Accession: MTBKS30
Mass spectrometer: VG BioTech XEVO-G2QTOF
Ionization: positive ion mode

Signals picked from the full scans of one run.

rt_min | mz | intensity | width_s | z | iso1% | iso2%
3.57 | 681.277 | 1.8e2 | 7 | - | - | -
3.57 | 325.106 | 1.4e2 | 14 | - | - | -
3.58 | 421.151 | 6.1e2 | 8 | - | - | -
3.58 | 115.038 | 4.5e2 | 7 | - | - | -
3.58 | 293.098 | 4.0e2 | 8 | - | - | -
3.58 | 163.059 | 4.0e2 | 4 | - | - | -
3.58 | 121.028 | 3.8e2 | 4 | - | - | -
3.58 | 145.050 | 3.8e2 | 6 | - | - | -
3.58 | 551.184 | 3.2e2 | 9 | - | - | -
3.58 | 241.070 | 2.7e2 | 3 | - | - | -
3.60 | 369.131 | 2.4e2 | 7 | - | - | -
3.60 | 478.194 | 1.9e2 | 7 | - | - | -
3.60 | 139.074 | 1.5e2 | 26 | - | - | -
3.62 | 207.067 | 2.4e2 | 14 | - | - | -
3.62 | 519.242 | 2.2e2 | 7 | - | - | -
3.62 | 551.212 | 1.5e2 | 7 | - | - | -
3.62 | 503.243 | 1.3e2 | 13 | - | - | -
3.62 | 139.113 | 1.3e2 | 5 | - | - | -
3.65 | 706.267 | 6.0e2 | 5 | - | - | -
3.65 | 622.270 | 5.2e2 | 7 | - | - | -
3.65 | 173.130 | 4.0e2 | 13 | - | - | -
3.65 | 508.179 | 2.5e2 | 6 | - | - | -
3.65 | 193.123 | 1.3e2 | 6 | - | - | -
3.66 | 181.087 | 6.3e2 | 9 | - | - | -
3.66 | 163.111 | 5.0e2 | 2 | - | - | -
3.66 | 201.157 | 4.1e2 | 7 | - | - | -
3.66 | 223.136 | 3.6e2 | 5 | - | - | -
3.66 | 125.096 | 2.5e2 | 6 | - | - | -
3.66 | 171.140 | 2.5e2 | 6 | - | - | -
3.66 | 427.173 | 2.4e2 | 9 | - | - | -
3.66 | 151.076 | 2.1e2 | 5 | - | - | -
3.66 | 192.147 | 1.8e2 | 4 | - | - | -
3.66 | 490.180 | 1.5e2 | 6 | - | - | -
3.66 | 623.261 | 1.4e2 | 8 | - | - | -
3.67 | 307.128 | 7.8e2 | 7 | - | - | -
3.67 | 391.078 | 6.9e2 | 2 | - | - | -
3.67 | 217.160 | 2.3e2 | 21 | - | - | -
3.67 | 775.199 | 2.0e2 | 7 | - | - | -
3.67 | 343.082 | 2.0e2 | 7 | - | - | -
3.67 | 182.986 | 1.7e2 | 14 | - | - | -
3.67 | 303.121 | 1.6e2 | 6 | - | - | -
3.68 | 624.289 | 7.7e2 | 10 | - | - | -
3.68 | 734.320 | 6.6e2 | 4 | 1 | 48 | -
3.68 | 369.117 | 5.3e2 | 4 | - | - | -
3.68 | 502.194 | 4.8e2 | 4 | - | - | -
3.68 | 181.120 | 3.3e2 | 6 | - | - | -
3.68 | 506.164 | 2.5e2 | 6 | - | - | -
3.68 | 251.129 | 2.2e2 | 4 | - | - | -
3.68 | 492.185 | 1.9e2 | 4 | - | - | -
3.68 | 293.103 | 5.8e2 | 8 | - | - | -
3.68 | 381.130 | 4.5e2 | 3 | - | - | -
3.68 | 155.105 | 3.4e2 | 9 | - | - | -
3.68 | 147.046 | 2.2e2 | 3 | - | - | -
3.68 | 579.210 | 1.9e2 | 6 | - | - | -
3.68 | 183.135 | 1.8e2 | 10 | - | - | -
3.68 | 552.257 | 1.8e2 | 6 | - | - | -
3.68 | 129.056 | 1.5e2 | 4 | - | - | -
3.68 | 531.203 | 1.5e2 | 4 | - | - | -
3.68 | 361.117 | 1.5e2 | 7 | - | - | -
3.68 | 388.201 | 1.5e2 | 7 | - | - | -
3.68 | 393.078 | 1.4e2 | 4 | - | - | -
3.68 | 333.168 | 1.4e2 | 4 | - | - | -
3.69 | 592.288 | 4.6e2 | 8 | - | - | -
3.69 | 189.126 | 2.6e2 | 2 | - | - | -
3.69 | 466.228 | 2.1e2 | 3 | - | - | -
3.69 | 169.975 | 1.8e2 | 17 | - | - | -
3.70 | 592.301 | 5.4e2 | 3 | - | - | -
3.70 | 162.055 | 4.9e2 | 3 | - | - | -
3.70 | 567.181 | 3.9e2 | 3 | - | - | -
3.70 | 123.116 | 2.4e2 | 5 | - | - | -
3.70 | 603.245 | 1.4e2 | 4 | - | - | -
3.70 | 485.248 | 1.4e2 | 2 | - | - | -
3.71 | 158.961 | 6.0e2 | 9 | - | - | -
3.71 | 502.181 | 3.9e2 | 4 | - | - | -
3.71 | 626.283 | 2.4e2 | 3 | - | - | -
3.71 | 172.096 | 2.4e2 | 5 | - | - | -
3.71 | 503.200 | 2.1e2 | 6 | - | - | -
3.71 | 323.120 | 2.0e2 | 8 | - | - | -
3.71 | 212.117 | 1.8e2 | 3 | - | - | -
3.72 | 210.153 | 3.0e2 | 3 | - | - | -
3.72 | 216.122 | 2.7e2 | 4 | - | - | -
3.72 | 163.109 | 2.0e2 | 6 | - | - | -
3.72 | 125.058 | 1.9e2 | 7 | - | - | -
3.72 | 625.308 | 1.5e2 | 7 | - | - | -
3.73 | 583.227 | 1.7e2 | 3 | - | - | -
3.74 | 389.217 | 4.4e2 | 8 | - | - | -
3.74 | 755.346 | 3.1e2 | 2 | - | - | -
3.74 | 451.237 | 2.1e2 | 13 | - | - | -
3.75 | 435.159 | 7.4e2 | 6 | - | - | -
3.75 | 151.110 | 1.9e2 | 6 | - | - | -
3.75 | 769.437 | 1.9e2 | 8 | - | - | -
3.75 | 139.112 | 1.6e2 | 7 | - | - | -
3.75 | 506.170 | 1.2e2 | 7 | - | - | -
3.76 | 620.246 | 6.9e2 | 6 | - | - | -
3.76 | 235.133 | 6.1e2 | 5 | - | - | -
3.76 | 211.135 | 5.4e2 | 7 | - | - | -
3.76 | 209.116 | 4.8e2 | 9 | - | - | -
3.76 | 193.050 | 4.7e2 | 5 | - | - | -
3.76 | 277.086 | 4.6e2 | 7 | - | - | -
3.76 | 155.107 | 4.6e2 | 12 | - | - | -
3.76 | 227.127 | 3.8e2 | 5 | - | - | -
3.76 | 501.091 | 3.8e2 | 6 | - | - | -
3.76 | 843.298 | 3.8e2 | 7 | - | - | -
3.76 | 73.029 | 3.4e2 | 7 | - | - | -
3.76 | 181.049 | 3.0e2 | 5 | - | - | -
3.76 | 109.028 | 2.8e2 | 9 | - | - | -
3.76 | 606.264 | 2.7e2 | 8 | - | - | -
3.76 | 503.090 | 2.7e2 | 6 | - | - | -
3.76 | 137.093 | 2.7e2 | 10 | - | - | -
3.76 | 638.273 | 1.9e2 | 7 | - | - | -
3.76 | 418.158 | 1.8e2 | 8 | - | - | -
3.81 | 1020.479 | 5.0e2 | 9 | - | - | -
3.81 | 438.232 | 4.4e2 | 9 | - | - | -
3.81 | 147.046 | 3.1e2 | 6 | - | - | -
3.81 | 419.156 | 3.1e2 | 7 | - | - | -
3.81 | 121.101 | 2.3e2 | 9 | - | - | -
3.81 | 451.121 | 1.9e2 | 7 | - | - | -
3.82 | 626.296 | 7.9e2 | 10 | - | - | -
3.82 | 205.086 | 5.0e2 | 6 | - | - | -
3.82 | 610.298 | 5.0e2 | 11 | - | - | -
3.82 | 339.106 | 4.4e2 | 14 | - | - | -
3.84 | 712.319 | 3.1e2 | 9 | - | - | -
3.84 | 640.296 | 2.5e2 | 14 | - | - | -
3.84 | 473.202 | 1.6e2 | 14 | - | - | -
3.85 | 135.118 | 5.3e2 | 8 | - | - | -
3.85 | 153.126 | 4.5e2 | 8 | - | - | -
3.85 | 163.112 | 2.4e2 | 25 | - | - | -
3.85 | 414.217 | 2.2e2 | 7 | - | - | -
3.85 | 435.260 | 2.2e2 | 7 | - | - | -
3.85 | 125.097 | 2.1e2 | 8 | - | - | -
3.87 | 175.075 | 6.4e2 | 5 | - | - | -
3.87 | 625.276 | 5.4e2 | 10 | - | - | -
3.87 | 467.233 | 2.4e2 | 10 | - | - | -
3.87 | 472.274 | 1.4e2 | 11 | - | - | -
3.89 | 607.265 | 5.4e2 | 12 | - | - | -
3.89 | 453.261 | 4.3e2 | 12 | - | - | -
3.89 | 640.277 | 3.3e2 | 12 | - | - | -
3.93 | 594.282 | 5.4e2 | 7 | - | - | -
3.93 | 406.203 | 3.7e2 | 6 | - | - | -
3.95 | 163.132 | 7.6e2 | 3 | - | - | -
3.95 | 576.282 | 2.8e2 | 7 | - | - | -
3.95 | 627.295 | 2.8e2 | 6 | - | - | -
3.96 | 237.183 | 7.0e2 | 4 | - | - | -
3.96 | 504.201 | 5.8e2 | 3 | - | - | -
3.96 | 139.075 | 3.8e2 | 8 | - | - | -
3.96 | 417.156 | 3.2e2 | 7 | - | - | -
3.96 | 585.345 | 1.9e2 | 7 | - | - | -
3.96 | 519.258 | 1.9e2 | 7 | - | - | -
3.98 | 182.081 | 6.0e2 | 8 | - | - | -
3.98 | 590.280 | 5.6e2 | 9 | 1 | 43 | -
3.98 | 173.132 | 4.7e2 | 15 | - | - | -
3.98 | 321.139 | 4.4e2 | 7 | - | - | -
3.98 | 503.205 | 4.3e2 | 6 | - | - | -
3.98 | 522.231 | 3.7e2 | 7 | - | - | -
3.98 | 252.087 | 3.1e2 | 3 | - | - | -
3.98 | 167.071 | 2.9e2 | 22 | - | - | -
3.98 | 567.186 | 2.5e2 | 4 | - | - | -
3.98 | 505.186 | 2.4e2 | 9 | - | - | -
3.98 | 606.370 | 2.3e2 | 3 | - | - | -
3.99 | 206.081 | 8.1e2 | 3 | - | - | -
3.99 | 344.146 | 7.7e2 | 3 | - | - | -
3.99 | 625.295 | 4.8e2 | 9 | - | - | -
3.99 | 387.207 | 4.0e2 | 12 | - | - | -
3.99 | 503.184 | 3.7e2 | 15 | - | - | -
3.99 | 130.965 | 3.2e2 | 12 | - | - | -
3.99 | 265.158 | 2.7e2 | 19 | - | - | -
3.99 | 405.133 | 2.4e2 | 6 | - | - | -
3.99 | 199.147 | 2.2e2 | 4 | - | - | -
3.99 | 552.345 | 1.8e2 | 8 | - | - | -
4.00 | 201.164 | 5.2e2 | 8 | - | - | -
4.00 | 265.162 | 2.7e2 | 8 | - | - | -
4.00 | 631.305 | 2.5e2 | 7 | - | - | -
4.00 | 151.074 | 2.1e2 | 9 | - | - | -
4.00 | 123.081 | 1.8e2 | 6 | - | - | -
4.00 | 413.176 | 1.7e2 | 7 | - | - | -
4.00 | 534.213 | 1.2e2 | 19 | - | - | -
4.02 | 485.253 | 3.2e2 | 5 | - | - | -
4.02 | 595.287 | 2.3e2 | 10 | - | - | -
4.02 | 620.260 | 1.8e2 | 11 | - | - | -
4.02 | 330.137 | 1.8e2 | 8 | - | - | -
4.02 | 492.195 | 1.7e2 | 17 | - | - | -
4.02 | 159.118 | 1.6e2 | 9 | - | - | -
4.02 | 580.198 | 1.6e2 | 13 | - | - | -
4.02 | 369.188 | 1.2e2 | 9 | - | - | -
4.05 | 219.176 | 5.0e2 | 9 | - | - | -
4.05 | 217.156 | 4.0e2 | 18 | - | - | -
4.05 | 459.309 | 3.8e2 | 10 | - | - | -
4.05 | 223.133 | 3.0e2 | 11 | - | - | -
4.05 | 540.214 | 2.5e2 | 8 | - | - | -
4.05 | 330.124 | 1.9e2 | 9 | - | - | -
4.05 | 629.276 | 1.9e2 | 5 | - | - | -
4.05 | 143.070 | 1.5e2 | 11 | - | - | -
4.05 | 251.167 | 1.2e2 | 5 | - | - | -
4.06 | 468.240 | 3.2e2 | 14 | - | - | -
4.06 | 110.018 | 2.3e2 | 20 | - | - | -
4.06 | 584.228 | 1.6e2 | 8 | - | - | -
4.06 | 487.156 | 1.2e2 | 8 | - | - | -
4.08 | 753.330 | 7.9e2 | 4 | - | - | -
4.08 | 311.234 | 6.4e2 | 8 | - | - | -
4.08 | 434.276 | 5.1e2 | 7 | - | - | -
